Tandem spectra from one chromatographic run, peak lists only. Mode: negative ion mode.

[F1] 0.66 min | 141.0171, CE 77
41.614  21, 43.290  22, 59.014  999

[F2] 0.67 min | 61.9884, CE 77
45.994  64, 61.988  999

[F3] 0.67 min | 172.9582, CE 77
44.584  52, 55.434  48, 75.373  41, 76.970  297, 154.948  999

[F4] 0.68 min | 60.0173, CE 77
59.985  6, 60.017  999

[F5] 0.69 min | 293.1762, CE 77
71.014  48, 96.960  32, 148.054  12, 192.116  67, 193.160  34, 218.095  19, 220.147  515, 221.155  999, 236.106  672, 249.186  11, 274.881  23, 293.178  51

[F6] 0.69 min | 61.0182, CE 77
53.019  5, 61.018  999

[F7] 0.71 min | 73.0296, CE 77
73.030  999

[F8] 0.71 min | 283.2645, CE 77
283.184  6, 283.199  6, 283.265  999, 283.348  7

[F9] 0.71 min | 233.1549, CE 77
214.915  13, 233.155  999

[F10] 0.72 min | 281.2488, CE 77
237.224  7, 281.249  999

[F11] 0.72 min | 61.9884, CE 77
45.994  68, 61.988  999

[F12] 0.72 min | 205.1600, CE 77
189.128  8, 205.160  999

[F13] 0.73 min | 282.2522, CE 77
282.170  8, 282.252  999

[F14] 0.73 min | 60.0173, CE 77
59.985  10, 60.017  999

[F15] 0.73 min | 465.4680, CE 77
96.960  41, 118.105  19, 237.874  23, 373.071  18, 465.472  999

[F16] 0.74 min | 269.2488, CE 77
251.237  6, 269.249  999

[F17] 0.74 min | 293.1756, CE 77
71.014  30, 79.957  326, 95.952  62, 96.960  999, 192.116  37, 193.161  12, 218.095  16, 220.147  277, 220.175  11, 221.155  527, 236.106  282, 293.180  811

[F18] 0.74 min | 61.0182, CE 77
60.993  10, 61.018  999

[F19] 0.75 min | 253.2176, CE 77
253.147  9, 253.218  999, 253.273  8, 253.286  7

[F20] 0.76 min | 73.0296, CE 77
57.058  6, 73.030  999

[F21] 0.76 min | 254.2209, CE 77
254.152  8, 254.164  7, 254.221  999, 254.292  7

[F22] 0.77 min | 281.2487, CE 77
281.171  6, 281.249  999, 281.312  8

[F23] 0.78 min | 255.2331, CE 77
255.233  999, 255.303  9

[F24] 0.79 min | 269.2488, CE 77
269.220  34, 269.249  999, 269.325  7

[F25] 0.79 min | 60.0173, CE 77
59.986  5, 60.017  999

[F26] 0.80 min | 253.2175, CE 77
253.151  7, 253.161  6, 253.218  999

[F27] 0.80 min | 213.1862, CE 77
208.108  5, 213.186  999

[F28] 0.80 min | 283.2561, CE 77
283.264  999

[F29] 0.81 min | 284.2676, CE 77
284.268  999, 284.350  8

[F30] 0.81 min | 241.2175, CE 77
225.026  26, 241.218  999

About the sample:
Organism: Escherichia coli
Instrument: Thermo Orbitrap Exploris 240
Dose: 4x MIC
Time: 4 h
Strain: clinical isolate
Material: bacterial cell pellet
Study: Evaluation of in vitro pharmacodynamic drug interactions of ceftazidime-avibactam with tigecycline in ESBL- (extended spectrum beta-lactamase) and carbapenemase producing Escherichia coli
